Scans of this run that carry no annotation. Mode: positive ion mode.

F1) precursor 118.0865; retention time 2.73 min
# m [5 to 20%]
117.970 / 118.547
# vs [over 50%]
118.085

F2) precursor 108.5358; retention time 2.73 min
# m [5 to 20%]
99.122
# s [20 to 50%]
89.507 / 95.511
# vs [over 50%]
98.512

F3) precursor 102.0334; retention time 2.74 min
# m [5 to 20%]
85.040
# s [20 to 50%]
79.017 / 84.961 / 100.032
# vs [over 50%]
88.024 / 97.028

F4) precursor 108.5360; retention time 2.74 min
# m [5 to 20%]
85.641 / 98.627 / 98.655 / 98.702
# s [20 to 50%]
87.002 / 90.947 / 97.517
# vs [over 50%]
98.514

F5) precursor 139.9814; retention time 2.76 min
# m [5 to 20%]
109.088
# s [20 to 50%]
102.970 / 113.960 / 116.962 / 120.984 / 121.967
# vs [over 50%]
109.042 / 139.983

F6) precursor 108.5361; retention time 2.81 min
# m [5 to 20%]
89.967 / 99.381
# s [20 to 50%]
77.998 / 89.506 / 95.010 / 97.511
# vs [over 50%]
98.512

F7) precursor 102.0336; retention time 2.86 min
# m [5 to 20%]
90.525
# s [20 to 50%]
88.022 / 97.270 / 99.536
# vs [over 50%]
97.031

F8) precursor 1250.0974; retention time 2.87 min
# m [5 to 20%]
267.158 / 327.140 / 363.152 / 408.237 / 409.858 / 603.071 / 640.231 / 718.880 / 726.988 / 730.675 / 749.876 / 766.093 / 800.880 / 850.677 / 903.123 / 940.164 / 944.100 / 944.983 / 946.019 / 950.273 / 998.216 / 1004.973 / 1052.626 / 1105.696 / 1123.802 / 1125.116 / 1151.069 / 1153.161 / 1184.964 / 1208.345 / 1246.904
# s [20 to 50%]
558.899 / 807.385 / 848.718 / 1201.610
# vs [over 50%]
944.002

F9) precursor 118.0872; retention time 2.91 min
# m [5 to 20%]
98.957
# vs [over 50%]
118.086

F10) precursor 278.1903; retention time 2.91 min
# s [20 to 50%]
117.069 / 148.123 / 201.047 / 233.069 / 236.007 / 252.032
# vs [over 50%]
141.012 / 161.019 / 179.041 / 239.090 / 278.193

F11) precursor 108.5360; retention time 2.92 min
# m [5 to 20%]
90.944
# s [20 to 50%]
96.009 / 99.527 / 108.534
# vs [over 50%]
98.513

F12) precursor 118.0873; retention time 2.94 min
# s [20 to 50%]
102.034
# vs [over 50%]
118.087

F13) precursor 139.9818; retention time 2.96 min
# m [5 to 20%]
92.878 / 102.976
# s [20 to 50%]
86.062 / 93.065 / 108.017 / 113.965 / 120.979
# vs [over 50%]
139.981

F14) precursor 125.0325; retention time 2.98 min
# vs [over 50%]
89.943 / 106.941 / 125.036

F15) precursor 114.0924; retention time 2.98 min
# s [20 to 50%]
82.536
# vs [over 50%]
114.091

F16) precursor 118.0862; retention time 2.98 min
# m [5 to 20%]
98.955
# s [20 to 50%]
82.017
# vs [over 50%]
118.086

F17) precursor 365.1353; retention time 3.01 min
# s [20 to 50%]
111.115 / 115.075 / 190.918 / 195.116 / 202.111 / 231.056 / 322.069 / 355.206
# vs [over 50%]
94.036 / 365.131

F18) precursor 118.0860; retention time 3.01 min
# m [5 to 20%]
113.965
# s [20 to 50%]
94.836
# vs [over 50%]
118.087

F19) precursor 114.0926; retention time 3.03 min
# s [20 to 50%]
92.673 / 102.982 / 103.515
# vs [over 50%]
76.964 / 102.506 / 114.092

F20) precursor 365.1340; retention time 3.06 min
# m [5 to 20%]
115.970
# vs [over 50%]
111.040 / 154.097 / 155.906 / 178.058 / 277.074 / 279.126 / 284.181 / 302.178 / 337.168 / 348.015 / 348.316 / 363.254

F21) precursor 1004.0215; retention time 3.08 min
# m [5 to 20%]
220.925 / 327.187 / 773.738 / 903.672
# s [20 to 50%]
80.945 / 233.085 / 258.131 / 348.316 / 425.154 / 576.658 / 642.365 / 658.692 / 689.921 / 691.117 / 813.027 / 820.344 / 820.600 / 844.854 / 852.777 / 859.396 / 905.460 / 930.613 / 940.628 / 945.008 / 945.976 / 1000.692 / 1001.623
# vs [over 50%]
129.054 / 351.164 / 652.705 / 690.950 / 943.992 / 946.154

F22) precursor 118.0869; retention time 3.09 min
# w [up to 5%]
99.082
# vs [over 50%]
118.087

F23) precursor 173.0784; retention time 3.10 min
# s [20 to 50%]
97.068 / 109.100 / 150.021 / 155.108
# vs [over 50%]
173.079

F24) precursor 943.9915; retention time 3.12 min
# m [5 to 20%]
528.189 / 528.952 / 533.052 / 538.191 / 538.606 / 586.861 / 719.253 / 771.125 / 836.939 / 857.818 / 898.153
# s [20 to 50%]
645.862 / 758.234
# vs [over 50%]
943.993

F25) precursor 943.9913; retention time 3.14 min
# m [5 to 20%]
249.071 / 352.891 / 388.006 / 486.939 / 521.022 / 551.877 / 558.702 / 595.096 / 600.969 / 610.053 / 617.144 / 625.752 / 645.190 / 688.063 / 700.630 / 704.899 / 709.186 / 752.688 / 774.723 / 786.771 / 805.212 / 821.107 / 871.813 / 902.000 / 906.304 / 910.126 / 922.003 / 942.275
# s [20 to 50%]
490.904 / 569.818 / 620.972 / 737.127 / 824.597 / 866.515 / 869.784
# vs [over 50%]
943.990

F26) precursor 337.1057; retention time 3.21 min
# w [up to 5%]
295.019
# m [5 to 20%]
146.056 / 199.014 / 296.959 / 311.939 / 315.862 / 335.182
# s [20 to 50%]
132.086 / 156.165 / 226.177 / 303.358
# vs [over 50%]
337.105

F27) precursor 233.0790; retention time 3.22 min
# vs [over 50%]
161.994 / 173.083 / 192.944 / 198.932 / 199.137 / 215.936

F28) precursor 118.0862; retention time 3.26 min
# m [5 to 20%]
107.515
# vs [over 50%]
118.087

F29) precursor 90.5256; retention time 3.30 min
# vs [over 50%]
88.024

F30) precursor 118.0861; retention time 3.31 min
# s [20 to 50%]
117.090
# vs [over 50%]
118.088

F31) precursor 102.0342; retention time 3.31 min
# s [20 to 50%]
79.019 / 88.122
# vs [over 50%]
88.020 / 97.030

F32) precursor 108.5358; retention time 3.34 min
# s [20 to 50%]
81.071 / 87.003 / 97.515 / 100.300
# vs [over 50%]
98.512

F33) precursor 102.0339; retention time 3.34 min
# m [5 to 20%]
84.959
# vs [over 50%]
88.023 / 97.028 / 100.030

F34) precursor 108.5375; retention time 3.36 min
# s [20 to 50%]
97.513 / 105.009
# vs [over 50%]
98.511

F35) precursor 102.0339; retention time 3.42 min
# m [5 to 20%]
88.336 / 98.241
# s [20 to 50%]
79.016 / 99.498
# vs [over 50%]
88.023 / 100.034

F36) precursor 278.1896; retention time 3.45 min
# m [5 to 20%]
193.077
# s [20 to 50%]
156.100 / 163.152 / 175.034 / 182.941 / 184.955 / 191.080 / 205.106 / 244.157 / 254.953 / 261.046 / 261.149
# vs [over 50%]
135.915 / 212.095 / 233.136 / 257.107 / 274.898

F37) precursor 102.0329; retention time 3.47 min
# m [5 to 20%]
97.123
# s [20 to 50%]
79.022 / 96.966
# vs [over 50%]
88.024 / 97.028

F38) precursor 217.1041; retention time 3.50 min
# m [5 to 20%]
191.124
# s [20 to 50%]
157.085 / 159.115 / 167.053 / 195.052 / 198.966 / 198.994
# vs [over 50%]
217.104

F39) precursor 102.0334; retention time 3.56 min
# m [5 to 20%]
87.013
# s [20 to 50%]
79.045 / 84.961 / 100.032
# vs [over 50%]
79.019 / 88.022 / 97.030

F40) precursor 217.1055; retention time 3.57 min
# s [20 to 50%]
106.057 / 151.975 / 177.020 / 183.106 / 211.207
# vs [over 50%]
217.106

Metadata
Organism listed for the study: Homo sapiens
Acquired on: maXis
Preparation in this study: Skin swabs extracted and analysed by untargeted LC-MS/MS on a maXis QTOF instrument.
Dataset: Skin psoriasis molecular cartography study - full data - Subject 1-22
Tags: Skin, Psoriasis
